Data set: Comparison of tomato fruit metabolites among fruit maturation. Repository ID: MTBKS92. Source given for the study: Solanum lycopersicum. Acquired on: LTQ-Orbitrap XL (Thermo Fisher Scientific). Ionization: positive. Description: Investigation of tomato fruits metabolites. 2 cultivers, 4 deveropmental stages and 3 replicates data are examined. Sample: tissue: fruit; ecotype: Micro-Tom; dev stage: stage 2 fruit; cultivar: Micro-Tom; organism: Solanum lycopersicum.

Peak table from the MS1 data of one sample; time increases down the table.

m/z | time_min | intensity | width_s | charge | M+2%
542.244 | 12.91 | 8.5e4 | 11 | 1 | -
201.112 | 12.91 | 7.5e4 | 18 | - | -
363.165 | 12.91 | 7.3e4 | 13 | - | -
235.185 | 12.91 | 7.1e4 | 16 | - | -
547.200 | 12.91 | 5.3e4 | 7 | - | -
376.046 | 12.91 | 5.1e4 | 13 | - | -
123.055 | 12.91 | 4.7e4 | 11 | - | -
419.191 | 12.91 | 4.7e4 | 15 | - | -
163.060 | 12.94 | 3.4e5 | 9 | - | -
198.097 | 12.94 | 3.0e5 | 9 | - | -
180.087 | 12.94 | 2.9e5 | 9 | - | -
230.102 | 12.94 | 2.5e5 | 9 | - | -
204.087 | 12.94 | 1.7e5 | 9 | - | -
166.086 | 12.94 | 1.6e5 | 11 | - | -
212.092 | 12.94 | 1.6e5 | 9 | - | -
143.034 | 12.94 | 1.5e5 | 15 | - | -
675.320 | 12.94 | 1.5e5 | 11 | 1 | -
102.055 | 12.94 | 1.2e5 | 11 | - | -
128.071 | 12.94 | 1.0e5 | 11 | - | -
325.113 | 12.94 | 7.2e4 | 11 | - | -
146.081 | 12.94 | 7.0e4 | 9 | - | -
216.123 | 12.94 | 7.0e4 | 7 | - | -
385.092 | 12.94 | 6.4e4 | 5 | - | -
223.118 | 12.94 | 6.4e4 | 7 | - | -
608.268 | 12.94 | 5.7e4 | 356 | - | -
248.113 | 12.94 | 5.4e4 | 7 | - | -
265.023 | 12.94 | 5.1e4 | 49 | - | -
115.039 | 12.94 | 5.0e4 | 27 | - | -
251.034 | 12.94 | 4.8e4 | 53 | - | -
279.988 | 12.94 | 4.6e4 | 20 | - | -
238.071 | 12.94 | 4.4e4 | 7 | - | -
437.202 | 12.94 | 4.3e4 | 15 | - | -
225.035 | 12.94 | 4.3e4 | 7 | - | -
151.039 | 12.94 | 4.3e4 | 7 | - | -
144.066 | 12.94 | 4.2e4 | 11 | - | -
125.023 | 12.94 | 4.0e4 | 11 | - | -
524.234 | 12.94 | 3.8e4 | 13 | - | -
462.176 | 12.97 | 3.4e5 | 13 | 1 | -
444.165 | 12.97 | 1.5e5 | 13 | 1 | -
153.127 | 12.97 | 6.2e4 | 20 | - | -
